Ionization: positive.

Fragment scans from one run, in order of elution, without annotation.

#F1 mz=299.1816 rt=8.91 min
m/z	299.1808	97.0779	245.0814	253.1853	97.0634	117.9617	122.0846	241.1083	132.9872
Abundance	100	13	11	11	10	7	6	6	5

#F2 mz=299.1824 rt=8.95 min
m/z	299.1836	275.2710	184.8906	281.1671	169.1212	252.8721	295.2368	185.8918	177.1130
Abundance	100	10	9	7	7	7	5	5	4

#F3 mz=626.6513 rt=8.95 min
m/z	623.0295	624.0384	190.8987	246.9198	413.9861	208.9130	229.9294	622.0167	560.0147	477.9925	249.9286	478.9872	252.9253	310.9535	394.9754	265.9455	194.9696	244.1645
Abundance	100	53	18	16	12	12	11	10	10	10	9	9	8	8	8	7	7	7

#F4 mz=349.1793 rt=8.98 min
m/z	349.1837	178.8931	261.1343	324.1334	152.9998	128.9643	166.0984	341.2130	231.0575	347.1743
Abundance	100	12	9	8	7	7	7	7	5	5

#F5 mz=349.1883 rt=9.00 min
m/z	349.1856	347.1678	213.1386	187.1490	335.2926
Abundance	100	13	7	6	6

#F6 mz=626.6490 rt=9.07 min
m/z	623.0305	624.0368	190.9016	208.9115	290.8330	191.9682	477.0038	455.9757	127.0055	332.9366	415.9680	287.9952	413.9809	123.0385	415.0075	539.9918	223.0985	288.9435
Abundance	100	40	25	15	14	10	10	9	8	8	8	8	7	7	7	7	6	6

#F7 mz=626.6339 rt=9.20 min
m/z	623.0303	624.0273	190.9036	208.9120	541.0112	625.0338	478.9906	332.9502	274.9331	477.9894	309.9492	331.9614	247.9346	396.9614	542.0049	330.9580	559.0120	371.9588
Abundance	100	23	20	11	9	7	7	6	5	5	5	5	5	5	5	5	5	5

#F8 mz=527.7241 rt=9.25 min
m/z	190.9023	208.9149	188.9109	525.2419	195.0618	374.1535	81.0715	107.9694	162.9072	254.0928	192.9016	192.0777	389.1865	189.0171	190.0582	525.1249	471.6722	359.1089
Abundance	100	20	11	11	9	8	7	6	6	6	6	6	6	5	5	5	5	4

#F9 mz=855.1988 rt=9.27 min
m/z	855.2032	355.0745	225.0436	190.8979	173.0809	357.0464	447.1110	358.8198	356.0573	286.0176	125.0710	269.7312	449.1218	224.0590	514.9406	751.8411	852.2533	176.9784
Abundance	100	18	17	14	11	11	11	10	10	8	8	8	8	7	7	7	7	7

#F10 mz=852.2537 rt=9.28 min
m/z	357.0737	355.0791	371.0995	285.0107	299.0665	431.0804	225.0406	429.0812	445.1276	373.1035	446.1223	520.1444	285.8026	266.8295	301.0624	357.1523	281.0632	361.0161
Abundance	100	99	79	75	73	73	65	57	57	56	51	49	48	45	44	44	38	36

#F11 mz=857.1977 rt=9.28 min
m/z	855.2117	857.1985	190.9056	855.0933	374.1004	823.1345	165.1260	325.7538	422.7466	686.5400	692.8845	152.0998	202.1428	399.1417	413.3265	691.1860	208.9090	855.0482
Abundance	100	85	17	12	10	8	7	7	7	7	7	7	7	7	7	6	6	6

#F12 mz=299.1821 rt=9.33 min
m/z	299.1850	226.1453	130.0600	221.1215	232.0290	267.9156	158.9604	162.9085
Abundance	100	12	8	7	7	7	7	5

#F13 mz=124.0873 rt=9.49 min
m/z	124.0868	116.9734
Abundance	100	2

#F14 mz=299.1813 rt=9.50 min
m/z	299.1799	274.8860	234.8995	77.0204	253.1821	98.0225	158.0918	188.1452	241.1280	146.0707	297.1371
Abundance	100	10	9	8	8	7	7	7	7	7	6

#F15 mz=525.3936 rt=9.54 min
m/z	190.9012	525.3929	191.9007	208.9182	80.9487	158.9638	181.0071	456.1001	522.6008	523.4280	359.0012	366.9350	231.9346	326.1654	251.1210	301.7946	291.0811	522.5176
Abundance	100	49	36	13	11	8	7	7	7	7	6	6	6	6	6	6	5	5

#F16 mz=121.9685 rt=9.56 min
m/z	121.9652	95.9017	116.9786
Abundance	100	59	59

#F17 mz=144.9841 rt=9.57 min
m/z	121.9659	144.9825	131.9626	103.9534	134.9786	132.9685	113.0163
Abundance	100	47	21	7	4	3	3

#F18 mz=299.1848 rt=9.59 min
m/z	299.1821	253.1787	177.9718	89.0483	231.0512	242.0935	189.9679	215.0164	265.0187	297.1449
Abundance	100	11	9	7	7	6	5	5	4	4

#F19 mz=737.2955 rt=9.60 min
m/z	569.3812	570.3798	457.2658	570.0824	571.3820	164.0712	173.0862	221.0803	453.0735	184.8888	352.8862	479.8321	333.0009	379.1072	684.9830	129.9911	236.9960	338.0828
Abundance	100	29	12	9	7	6	6	6	6	5	5	5	5	5	5	5	5	5

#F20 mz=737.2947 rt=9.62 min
m/z	569.3840	570.3893	571.3820	569.4448	80.9492	457.2517	570.4880	400.9583	569.5704	262.1698	341.9430	343.1757	362.9212	419.2401	573.5806	735.3750	566.9085	650.3203
Abundance	100	56	16	9	8	7	7	6	6	5	5	4	4	4	4	4	4	4

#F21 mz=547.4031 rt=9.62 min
m/z	305.1413	193.0116	306.1392	194.0152	475.9850	165.0201	113.1333	305.0974	343.1327	545.4000	509.0563	117.9575	107.9452	190.9109	479.9291	323.1403	535.3770	181.0831
Abundance	100	45	17	15	14	14	10	10	9	9	8	7	7	7	7	7	7	6

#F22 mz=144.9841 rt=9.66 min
m/z	121.9660	131.9622	115.9650	99.0453	123.9640
Abundance	100	20	7	7	4

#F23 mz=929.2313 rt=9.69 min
m/z	929.2300	429.0936	593.0449	927.2567	287.0109	373.1048	285.0043	183.0899	893.9685	223.0663	620.8282	700.4638	177.0675	233.0565	530.8197	759.0651	359.0294	371.1365
Abundance	100	12	12	12	11	11	10	10	10	10	10	10	9	9	9	9	9	9

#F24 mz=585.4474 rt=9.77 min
m/z	585.4482	583.4344	80.9492	248.8586	375.0115	208.9085	250.8521	583.2655	583.5222	230.9558	286.8253	529.3853	583.3098	205.0953	401.2345	583.1324	133.9796	372.9797
Abundance	100	7	6	6	4	4	4	3	3	3	3	3	3	2	2	2	2	2

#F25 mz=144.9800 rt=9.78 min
m/z	121.9659	144.9824	131.9579	123.9594	115.9756
Abundance	100	26	14	5	4

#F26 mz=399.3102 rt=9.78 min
m/z	399.3103	377.9943	397.2903	144.9678	221.1492	133.9685	196.1450	371.9681	378.9957	186.9911	190.9274	287.9499	339.0760	206.0045	265.9430	283.1191	185.8860	196.1069
Abundance	100	21	16	12	11	11	10	9	9	8	8	8	7	7	7	7	6	6

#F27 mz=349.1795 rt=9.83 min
m/z	349.1838	289.1678	279.9282	149.0984	307.0452	347.2166	263.1784	133.9741	291.1578	326.9699	347.1624
Abundance	100	4	4	4	3	3	3	3	2	2	2

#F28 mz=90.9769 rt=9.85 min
m/z	88.0070
Abundance	100

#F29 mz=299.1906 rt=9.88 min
m/z	129.9859	253.1678	115.0359	151.1055	252.8769	216.8856	80.9499	188.1140
Abundance	100	49	36	34	27	26	23	23

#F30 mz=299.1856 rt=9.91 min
m/z	299.1830	133.0850	253.1778	233.0676	256.7754	85.0501	128.0308	251.9257	258.8232	129.9852
Abundance	100	17	16	11	9	8	7	6	6	5

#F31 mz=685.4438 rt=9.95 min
m/z	355.1327	683.0417	439.2357	629.2233	663.9450	668.0216	159.0522	261.1294	309.1729	520.0192	227.8867	355.2786	376.0127	434.8525	335.1861	618.9856	164.9082	348.2972
Abundance	100	100	87	84	84	81	77	77	77	77	74	71	71	71	68	68	65	61

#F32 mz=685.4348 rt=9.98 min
m/z	685.4396	185.1207	188.9022	354.0164	519.7772	414.7365	537.0226	546.0360	190.8848	204.9827	351.2132	234.1024	570.0165	641.9224	671.1336	92.9761	547.0337	645.4130
Abundance	100	3	3	3	3	3	3	2	2	2	2	2	2	2	2	2	2	2

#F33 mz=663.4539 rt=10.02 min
m/z	663.4569	495.2694	551.3339	607.3913	327.0764	608.3959	439.1983	251.0508	496.2720	383.1495	383.1284	552.3222	328.0792	440.2024	495.3125	307.1113	384.1758	553.3265
Abundance	100	50	37	28	23	16	16	15	12	10	9	8	7	6	5	5	4	4

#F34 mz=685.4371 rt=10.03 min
m/z	685.4365	685.3210
Abundance	100	1

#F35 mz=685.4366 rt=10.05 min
m/z	685.4365
Abundance	100

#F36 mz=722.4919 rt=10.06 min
m/z	685.4362	686.4373	495.2675	663.4548	551.3298	439.2044	607.3843	496.2675	608.3983	664.4595	552.3342	251.0441	665.4531	440.2023	722.4985	383.1577	686.3647	703.4352
Abundance	100	19	12	12	9	8	5	4	4	4	4	3	3	2	2	2	2	2

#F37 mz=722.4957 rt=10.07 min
m/z	685.4383	686.4387	663.4551	664.4531	495.2685	607.3918	439.1950	551.3253	608.3917	383.1456	327.0752	552.3276	482.2962	496.3336	242.9338	679.0088	685.3582	557.0045
Abundance	100	25	18	8	6	6	6	3	3	3	2	2	2	2	2	2	2	1

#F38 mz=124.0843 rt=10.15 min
m/z	124.0866	83.0607	92.9494
Abundance	100	3	1

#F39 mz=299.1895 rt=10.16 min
m/z	222.1261	198.0911	184.9102	132.9811	116.0594	283.1825	297.2363	244.1527	253.1782	261.9892	232.0931	297.1897	173.0733	213.0060	231.9059
Abundance	100	97	90	87	77	77	67	63	63	63	60	57	53	53	53

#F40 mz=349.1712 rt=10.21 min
m/z	90.9770	212.9496	133.9664	200.9660	346.2653	307.0023
Abundance	100	41	36	34	34	26

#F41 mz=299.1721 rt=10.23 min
m/z	283.1700	297.0793	117.9573	165.0196	184.8765	193.0867	233.0454	82.9501	262.1772	90.9783	130.9919	297.2017	253.1851	243.1637	201.0035	233.9695	297.1781	129.9827
Abundance	100	71	58	51	51	49	47	42	42	40	40	40	38	36	33	33	33	29

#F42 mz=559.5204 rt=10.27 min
m/z	559.5161	158.9665	514.6923	529.9612	194.0506	264.8463	297.1391	270.1201	80.9481	129.9850	218.1028	532.2338	216.9225	330.8411	521.0148	226.9498	557.3810	113.0409
Abundance	100	11	6	5	5	5	5	4	4	4	3	3	3	3	3	3	3	3

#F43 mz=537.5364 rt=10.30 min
m/z	282.2805	537.5307	283.2768	281.2981	299.3089	535.3206	300.3162	354.8249	320.7977	209.0716	369.1549	254.8694	111.0565	471.8065	158.9607	289.9685	489.8089	534.8121
Abundance	100	73	24	17	16	15	14	10	10	10	10	9	9	9	8	8	8	8

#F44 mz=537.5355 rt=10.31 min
m/z	282.2791	537.5386	281.2993	283.2891	300.3104	299.3074	227.0378	495.0122	354.8910	534.4552	203.0464	231.0679	534.4060	328.0235	206.8873	310.3163	345.0175	106.9680
Abundance	100	56	31	30	26	24	9	8	7	7	7	7	6	6	6	6	6	6

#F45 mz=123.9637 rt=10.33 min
m/z	123.9625	84.0813	116.9702	83.0588
Abundance	100	52	24	20

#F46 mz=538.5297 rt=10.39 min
m/z	282.2794	299.3058	281.2942	283.2841	489.7951	265.9646	270.9783	322.9918	302.9894	300.3084	180.8840	401.0097	444.8142	535.4463	165.9231	381.7805	125.0190	237.1053
Abundance	100	41	40	30	13	9	8	6	6	6	5	5	5	5	5	5	5	5
